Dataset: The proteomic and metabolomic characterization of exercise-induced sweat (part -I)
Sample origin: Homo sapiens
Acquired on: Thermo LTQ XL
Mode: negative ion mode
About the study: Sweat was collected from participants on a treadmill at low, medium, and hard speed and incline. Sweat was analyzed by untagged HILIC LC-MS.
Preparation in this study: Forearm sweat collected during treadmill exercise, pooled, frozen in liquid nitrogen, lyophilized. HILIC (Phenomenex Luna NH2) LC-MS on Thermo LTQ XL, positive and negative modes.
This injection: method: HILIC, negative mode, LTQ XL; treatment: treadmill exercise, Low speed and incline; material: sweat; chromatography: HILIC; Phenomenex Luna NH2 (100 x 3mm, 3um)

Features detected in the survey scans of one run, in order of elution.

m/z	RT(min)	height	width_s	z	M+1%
100.961	12.04	1.8e4	2	-	-
140.987	12.06	2.2e4	2	-	-
134.037	12.08	2.1e4	4	-	-
107.026	12.12	2.2e4	2	-	-
186.815	12.14	1.9e4	2	-	-
115.040	12.15	1.8e4	4	-	-
140.987	12.17	2.2e4	5	-	-
186.825	12.17	2.1e4	2	-	-
135.030	12.21	2.0e4	3	-	-
107.045	12.22	1.8e4	2	-	-
107.025	12.28	1.9e4	3	-	-
166.015	12.30	2.2e4	3	-	-
186.816	12.30	1.9e4	4	-	-
127.016	12.34	1.9e4	4	-	-
135.030	12.34	1.8e4	3	-	-
100.961	12.36	2.0e4	1	-	-
136.052	12.41	1.8e4	2	-	-
166.015	12.42	1.7e4	4	-	-
186.829	12.46	1.8e4	2	-	-
128.036	12.53	1.7e4	1	-	-
135.031	12.56	1.9e4	2	-	-
135.031	12.62	2.0e4	2	-	-
115.040	12.68	1.9e4	1	-	-
186.799	12.69	2.3e4	4	-	-
135.030	12.74	2.2e4	1	-	-
115.040	12.76	1.7e4	2	-	-
135.031	12.78	2.0e4	3	-	-
249.036	12.91	2.2e4	2	-	-
186.817	12.94	2.1e4	2	-	-
166.015	12.97	2.3e4	6	-	-
249.037	13.06	2.1e4	3	-	-
186.787	13.09	2.2e4	2	-	-
186.799	13.10	2.2e4	2	-	-
115.041	13.20	2.3e4	1	-	-
104.036	13.41	2.1e4	4	-	-
115.040	13.47	2.3e4	2	-	-
104.036	13.49	2.3e4	3	-	-
135.030	13.51	2.3e4	2	-	-
186.791	13.54	2.0e4	2	-	-
249.038	13.62	2.3e4	2	-	-
186.802	13.69	2.3e4	1	-	-
193.054	13.74	1.8e4	1	-	-
135.030	13.79	2.3e4	1	-	-
144.992	14.04	2.0e4	1	-	-
128.035	14.09	2.3e4	1	-	-
137.010	14.12	2.1e4	1	-	-
249.036	14.16	2.2e4	2	-	-
140.987	14.19	2.2e4	3	-	-
144.993	14.22	2.2e4	3	-	-
115.041	14.31	2.1e4	2	-	-
166.014	14.34	2.1e4	1	-	-
135.030	14.40	2.2e4	3	-	-
128.036	14.73	2.1e4	1	-	-
127.015	14.81	2.2e4	2	-	-
137.010	16.93	2.1e4	1	-	-
186.801	18.21	2.3e4	1	-	-
193.054	18.47	2.3e4	2	-	-
128.036	18.52	2.3e4	3	-	-
121.030	18.62	2.3e4	2	-	-
166.015	18.67	2.2e4	1	-	-
128.036	18.78	1.9e4	2	-	-
186.789	19.41	2.1e4	1	-	-
186.787	20.35	2.2e4	2	-	-
137.010	20.35	1.9e4	1	-	-
166.015	20.53	2.1e4	2	-	-
166.015	20.67	2.0e4	3	-	-
166.015	20.75	2.1e4	2	-	-
128.036	20.77	2.1e4	2	-	-
128.036	21.01	2.1e4	1	-	-
137.010	21.03	2.3e4	1	-	-
